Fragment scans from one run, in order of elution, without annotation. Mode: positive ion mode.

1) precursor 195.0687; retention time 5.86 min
strong (>30%): 110.0440 138.0418 195.0680
medium (5-30%): 83.0277 98.0312 123.0162 124.0870 154.0497
weak (<5%): 69.0127 70.0331 109.0125 111.0489 120.0285 139.0459 169.1124

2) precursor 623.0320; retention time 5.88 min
strong (>30%): 477.9843 540.0038 558.0148 623.0317
medium (5-30%): 269.9226 287.9356 289.9309 290.9163 331.9434 351.9512 373.9573 393.9630 413.9711 415.9677 455.9832 457.9786 475.9897 541.0070
weak (<5%): 311.9365 329.9479 349.9563 395.9614

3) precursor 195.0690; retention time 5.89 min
strong (>30%): 138.0414
medium (5-30%): 83.0299 110.0438 123.0163 154.0506 195.0688
weak (<5%): 70.0314 98.0293 109.0133 111.0290 124.0860 139.0463

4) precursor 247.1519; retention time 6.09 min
strong (>30%): 124.0605
medium (5-30%): 107.0313 120.0543 148.0650 154.0510 165.0936
weak (<5%): 66.0012 83.0285

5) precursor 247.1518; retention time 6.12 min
strong (>30%): 124.0603
medium (5-30%): 83.0283 98.0314 107.0313 120.0562 125.0664 148.0641 154.0505 165.0932 172.0919

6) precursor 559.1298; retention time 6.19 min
strong (>30%): 559.1268
medium (5-30%): 104.9633 128.9278 176.0444 184.8659 186.9760 301.1971 357.0567 519.2562

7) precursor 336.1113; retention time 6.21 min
strong (>30%): 336.1109
medium (5-30%): 104.9644 186.9732 308.0796
weak (<5%): 172.9559 184.8687

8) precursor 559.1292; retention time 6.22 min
strong (>30%): 559.1331
medium (5-30%): 128.9269 184.8737 195.0795 214.9494 228.9712 301.2022 302.8461

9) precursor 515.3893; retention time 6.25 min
strong (>30%): 515.3885
medium (5-30%): 64.9426 123.0911 128.9284 172.9590 184.8698 214.9524 256.2497 283.2509 284.2560 444.3784 445.3816 512.4982
weak (<5%): 257.2525 446.3933

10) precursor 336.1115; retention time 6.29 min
strong (>30%): 104.9639 336.1116
medium (5-30%): 184.8742 186.9784 308.0766

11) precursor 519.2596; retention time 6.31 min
strong (>30%): 519.2581
medium (5-30%): 104.9634 123.0904 128.9305 184.8687 378.3288 444.3794 445.3810 446.3954 516.3927 517.4704
weak (<5%): 166.9873 380.3422 517.4110

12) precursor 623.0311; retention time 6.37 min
strong (>30%): 393.9639 477.9857 540.0033 558.0143 623.0314
medium (5-30%): 269.9228 287.9355 289.9312 290.9148 329.9477 331.9429 333.9387 351.9503 353.9467 373.9551 395.9612 413.9687 415.9672 455.9839 457.9774 475.9900 541.0082

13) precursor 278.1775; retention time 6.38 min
strong (>30%): 91.0239 105.0412 117.0435 155.0634 179.0674 191.0663 203.0671 204.0736 205.0827 218.0911 233.1161 278.1771
medium (5-30%): 115.0265 129.0439 141.0457 178.0565 180.0672 190.0602 192.0712 193.0828 206.0838 217.0841

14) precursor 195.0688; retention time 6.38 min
strong (>30%): 138.0419
medium (5-30%): 83.0285 110.0437 123.0167 154.0497 195.0685
weak (<5%): 69.0103 109.0118 139.0415

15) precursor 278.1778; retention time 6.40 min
strong (>30%): 91.0241 105.0417 117.0431 129.0445 155.0640 191.0662 203.0667 205.0828 218.0921 233.1153
medium (5-30%): 103.0265 115.0273 141.0459 178.0565 179.0646 190.0591 192.0713 193.0798 194.0859 204.0739 217.0827 278.1779

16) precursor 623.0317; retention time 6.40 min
strong (>30%): 477.9864 540.0041 623.0310
medium (5-30%): 269.9242 289.9317 331.9437 351.9516 393.9641 413.9733 415.9655 455.9838 457.9803 475.9896 541.0078 558.0130
weak (<5%): 125.9651 290.9157 329.9486 333.9390 352.9335 373.9576 391.9699

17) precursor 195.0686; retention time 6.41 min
strong (>30%): 138.0416
medium (5-30%): 83.0294 110.0435 123.0170 195.0692
weak (<5%): 98.0306 139.0450 154.0496

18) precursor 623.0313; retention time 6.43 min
strong (>30%): 477.9854 540.0036 558.0158 623.0314
medium (5-30%): 289.9311 331.9442 351.9513 373.9540 393.9641 413.9701 415.9649 455.9844 457.9794 475.9886 541.0072
weak (<5%): 247.9192 269.9251 287.9354 290.9141 291.9266 311.9366 333.9382

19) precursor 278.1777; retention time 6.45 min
strong (>30%): 91.0240 105.0420 117.0436 155.0627 178.0564 179.0650 191.0668 192.0721 203.0666 204.0751 205.0829 218.0916 233.1176
medium (5-30%): 84.0503 106.0423 115.0275 129.0433 141.0451 193.0801 219.0956 234.1193 278.1801

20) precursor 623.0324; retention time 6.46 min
strong (>30%): 477.9858 540.0043 558.0157 623.0321
medium (5-30%): 289.9304 291.9256 331.9442 351.9516 393.9637 395.9610 413.9728 415.9658 455.9836 457.9787 475.9887 541.0042
weak (<5%): 125.9650 269.9227 287.9352 329.9487 353.9478 373.9571

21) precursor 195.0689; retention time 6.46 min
strong (>30%): 138.0419
medium (5-30%): 83.0291 98.0310 110.0437 123.0160 195.0681
weak (<5%): 70.0310 109.0123 139.0462 154.0516

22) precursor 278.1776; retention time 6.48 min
strong (>30%): 91.0242 105.0414 117.0434 155.0630 178.0566 179.0656 191.0660 204.0748 205.0825 218.0919 233.1153
medium (5-30%): 115.0282 129.0437 141.0449 192.0709 193.0806 203.0677 206.0865 217.0867 219.0968 231.1037 278.1768

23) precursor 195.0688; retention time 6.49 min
strong (>30%): 110.0436 138.0420
medium (5-30%): 83.0288 123.0165 154.0502 195.0696
weak (<5%): 70.0313 98.0313 109.0130 139.0462

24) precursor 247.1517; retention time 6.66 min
strong (>30%): 124.0613 148.0627
medium (5-30%): 107.0335
weak (<5%): 66.0002 80.9161 83.0277 98.0288 120.0521 125.0668 165.0970 189.0930

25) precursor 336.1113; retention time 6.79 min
strong (>30%): 104.9642 336.1103
medium (5-30%): 172.9607 184.8684 308.0768
weak (<5%): 90.9465 95.0554 98.0714 135.0952 185.8689 186.9765 309.0837

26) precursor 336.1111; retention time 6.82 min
strong (>30%): 104.9634 336.1115
medium (5-30%): 184.8683 308.0789
weak (<5%): 90.9478 97.0737 184.9604 186.9761

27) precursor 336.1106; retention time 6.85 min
strong (>30%): 104.9640 336.1113
medium (5-30%): 184.8702 186.9759 308.0757
weak (<5%): 69.0362 135.0920 149.1097 175.0182 309.0811

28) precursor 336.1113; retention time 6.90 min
strong (>30%): 336.1108
medium (5-30%): 104.9643 172.9587 184.8701 186.9740 308.0760
weak (<5%): 254.9663

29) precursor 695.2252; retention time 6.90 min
strong (>30%): 695.2245
medium (5-30%): 228.9662 240.9534 680.7197
weak (<5%): 184.8694 214.9536 254.9683 256.9401 409.2581 496.3323 519.2542 525.3615 554.3633 559.5145 561.3578 583.3875 612.4157 615.5947 641.9525 680.4521 692.4652 693.4445

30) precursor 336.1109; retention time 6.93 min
strong (>30%): 336.1117
medium (5-30%): 104.9636 186.9760 308.0790
weak (<5%): 172.9624 184.8678 185.8657

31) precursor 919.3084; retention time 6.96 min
strong (>30%): 919.3067
medium (5-30%): 899.6180 899.9586
weak (<5%): 104.9658 117.0631 172.9578 186.1074 228.9641 254.9721 291.2016 409.2610 438.7865 467.8082 496.3207 496.8278 554.3685 583.8964 612.4128 612.9199 670.4633 699.9954 917.6317

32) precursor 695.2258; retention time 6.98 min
strong (>30%): 695.2253
weak (<5%): 172.9599 184.8711 200.9331 204.9202 214.9496 215.1259 228.9713 254.9703 380.2372 447.2876 496.3228 519.2557 525.3474 554.8686 669.4463 680.7130 692.4712

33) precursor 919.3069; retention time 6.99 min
strong (>30%): 919.3089
medium (5-30%): 186.1042 438.2830 496.3301 525.3578 899.9583 900.2852
weak (<5%): 104.9615 172.9572 186.9750 215.1280 233.1582 380.7421 409.2639 438.7911 467.3121 554.3722 612.4125 670.4541 899.6332 900.6354 911.6273

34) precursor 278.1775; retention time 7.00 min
strong (>30%): 91.0239 105.0418 117.0431 155.0629 178.0563 179.0650 191.0659 192.0719 203.0676 204.0744 205.0826 218.0911 233.1157
medium (5-30%): 103.0255 115.0280 129.0435 141.0467 193.0824 217.0832 219.0950 234.1209 278.1765

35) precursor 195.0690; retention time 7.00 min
strong (>30%): 138.0417
medium (5-30%): 83.0288 109.0104 110.0440 123.0169 154.0528 195.0678
weak (<5%): 70.0333 139.0464

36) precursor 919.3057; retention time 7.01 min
strong (>30%): 919.3075
medium (5-30%): 438.2857 899.6276 899.9511 900.2982 900.6199
weak (<5%): 186.1051 244.1483 254.9687 389.2445 467.3050 525.3602 525.8414 583.3920 612.4122 699.4714 729.4835 737.5073 783.2822 853.5520 915.8458 916.5960

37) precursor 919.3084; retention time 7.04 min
strong (>30%): 919.3039
medium (5-30%): 467.3081
weak (<5%): 186.1089 215.1240 232.9194 244.1481 254.9698 438.2801 438.7771 467.8029 496.3228 519.2647 525.3443 554.3623 554.8752 583.3881 612.9196 641.4269 641.9401 670.4562 899.9545 900.2819

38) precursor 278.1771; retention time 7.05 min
strong (>30%): 91.0239 105.0411 117.0435 129.0446 155.0628 178.0576 179.0640 191.0662 203.0679 204.0746 205.0821 218.0918 233.1157 278.1772
medium (5-30%): 84.0494 115.0281 128.0380 141.0459 192.0720 193.0831 217.0830 219.0939

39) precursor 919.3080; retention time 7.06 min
strong (>30%): 919.3060
medium (5-30%): 899.6243 899.9589
weak (<5%): 157.0972 214.9513 244.1496 254.9688 380.2403 409.2617 438.2814 467.3047 525.3476 525.8510 554.3643 621.4363 670.4431 699.4662 757.5173 900.2985 900.6243 911.6345 917.6118

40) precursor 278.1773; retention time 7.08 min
strong (>30%): 91.0242 105.0417 117.0430 155.0635 179.0655 191.0661 192.0699 203.0679 205.0826 218.0919 233.1157
medium (5-30%): 115.0272 129.0446 141.0455 178.0576 190.0559 193.0821 204.0740 206.0863 219.0944 234.1173 278.1769

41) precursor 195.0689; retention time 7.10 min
strong (>30%): 110.0431 138.0414 195.0683
medium (5-30%): 83.0314 123.0168
weak (<5%): 109.0118

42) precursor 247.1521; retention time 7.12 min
strong (>30%): 124.0609
medium (5-30%): 107.0324 125.0642 148.0635
weak (<5%): 98.0297 126.0665 154.0518 165.0916 189.0930

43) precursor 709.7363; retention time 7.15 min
strong (>30%): 694.9719 695.2238 695.4765 706.2342 706.4839 709.7365
medium (5-30%): 172.9586 214.9507 254.9673 380.2371 551.3314 607.3904 663.4513 695.7315 695.9796 705.9823 706.3773 706.7335 706.9827 707.2428 707.4819 708.1705

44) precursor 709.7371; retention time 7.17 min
strong (>30%): 694.9694 695.2231 695.4755 695.7271 706.2346 706.4841 709.7355
medium (5-30%): 214.9491 496.3259 551.3305 552.3362 607.3945 663.4548 664.4575 695.9761 696.2342 705.9800 706.7339 706.9897 707.1612 707.4782
weak (<5%): 707.2310

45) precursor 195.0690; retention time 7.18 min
strong (>30%): 138.0417
medium (5-30%): 98.0307 109.0117 110.0440 123.0170 195.0676
weak (<5%): 139.0463

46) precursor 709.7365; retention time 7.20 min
strong (>30%): 694.9754 695.2239 695.4752 695.7274 706.2314 706.4811 709.7356
medium (5-30%): 186.1051 228.9659 240.9508 607.3880 663.4473 696.2308 705.9783 706.7341 706.9894 707.2313
weak (<5%): 172.9596 493.6702 551.3160 664.4518 695.9823

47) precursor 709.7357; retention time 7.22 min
strong (>30%): 694.9755 695.2260 695.4745 695.7229 706.2325 709.7355
medium (5-30%): 409.2576 551.3298 607.3887 695.9724 705.9822 706.4826 706.7311 706.9859 707.2365 707.4881
weak (<5%): 104.9642 214.9512 228.9683 364.9528 519.2550 663.4553

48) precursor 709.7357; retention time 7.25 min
strong (>30%): 694.9720 695.2245 695.4728 706.2307 706.4816 709.7350
medium (5-30%): 214.9525 228.9665 551.3236 607.3818 663.4535 695.7238 695.9750 705.9835 706.7301 706.9800 707.2299
weak (<5%): 254.9678 409.2682 438.2873 612.4191 707.4720

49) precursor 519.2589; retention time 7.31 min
strong (>30%): 519.2592
medium (5-30%): 104.9638 184.8690
weak (<5%): 123.0883 128.9269 158.9436 172.9586 176.0443 186.9779 197.0567 244.9392 252.8648 444.3756 446.3988 516.4006 517.3621 517.4661

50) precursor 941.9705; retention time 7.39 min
strong (>30%): 918.9714 919.3065 919.6417 919.9763 938.3181 938.6551 938.9919 939.3210
medium (5-30%): 278.1796 920.3090 920.6382 927.3904 927.6453 927.9001 937.9884 939.6588 939.9999
weak (<5%): 685.4344 816.0626 900.2925 927.1467 938.8165

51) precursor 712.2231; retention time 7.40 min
strong (>30%): 695.2262 695.4772 709.4846 709.7377 709.9865 710.2397
medium (5-30%): 694.9725 695.7274 695.9803 696.2249 708.9815 709.2317 710.4897
weak (<5%): 104.9623 214.9526 240.9537 254.9695 664.4567 710.0775 710.1664 710.4199 710.6648

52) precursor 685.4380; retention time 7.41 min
strong (>30%): 685.4369
weak (<5%): 104.9639 172.9605 186.9779 214.9530 228.9669 519.2589

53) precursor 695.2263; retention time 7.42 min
strong (>30%): 695.2249
weak (<5%): 172.9585 186.1046 186.9758 214.9493 240.9518 254.9691 322.1942 377.2373 409.2610 437.2726 467.3052 496.3286 525.3513 554.3643 554.8793 583.4012 641.4373 641.9424 642.4324 680.7214 680.9641

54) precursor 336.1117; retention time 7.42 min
strong (>30%): 104.9643 336.1103
medium (5-30%): 90.9454 186.9756 308.0751
weak (<5%): 172.9573 176.0420 184.8686 267.1084 279.1071

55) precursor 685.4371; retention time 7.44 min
strong (>30%): 685.4377
weak (<5%): 172.9601 176.0467 184.8704 186.9748 214.9487 228.9674 240.9533 254.9680 519.2563

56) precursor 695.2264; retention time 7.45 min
strong (>30%): 695.2250
weak (<5%): 90.9491 186.9745 214.9510 226.9332 254.9717 380.2346 389.2475 396.9187 415.9276 429.2758 438.2792 467.3040 496.3206 554.3694 554.8702 583.3923 583.8953 621.4184 670.9648 680.7135 692.4707

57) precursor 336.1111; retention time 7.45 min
strong (>30%): 104.9638 336.1122
medium (5-30%): 172.9572 184.8690 186.9752
weak (<5%): 90.9451 308.0772

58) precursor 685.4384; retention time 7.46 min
strong (>30%): 685.4379
weak (<5%): 104.9649 132.9636 172.9589 176.0454 186.9749 214.9502 519.2578 683.4272

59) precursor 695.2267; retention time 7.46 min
strong (>30%): 695.2263
weak (<5%): 214.9513 215.1295 228.9703 351.2161 380.2324 447.2862 467.3031 473.9739 487.3233 496.3280 496.8260 525.3484 554.3678 583.3912 583.8942 612.4091 612.9105 670.4562 679.4557 680.4536 692.4705

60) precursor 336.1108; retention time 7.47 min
strong (>30%): 104.9641 336.1110
medium (5-30%): 90.9445 172.9604 176.0437 184.8702 186.9756 308.0754

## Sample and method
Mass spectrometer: impact HD
Run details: run type: pooled QC
Study: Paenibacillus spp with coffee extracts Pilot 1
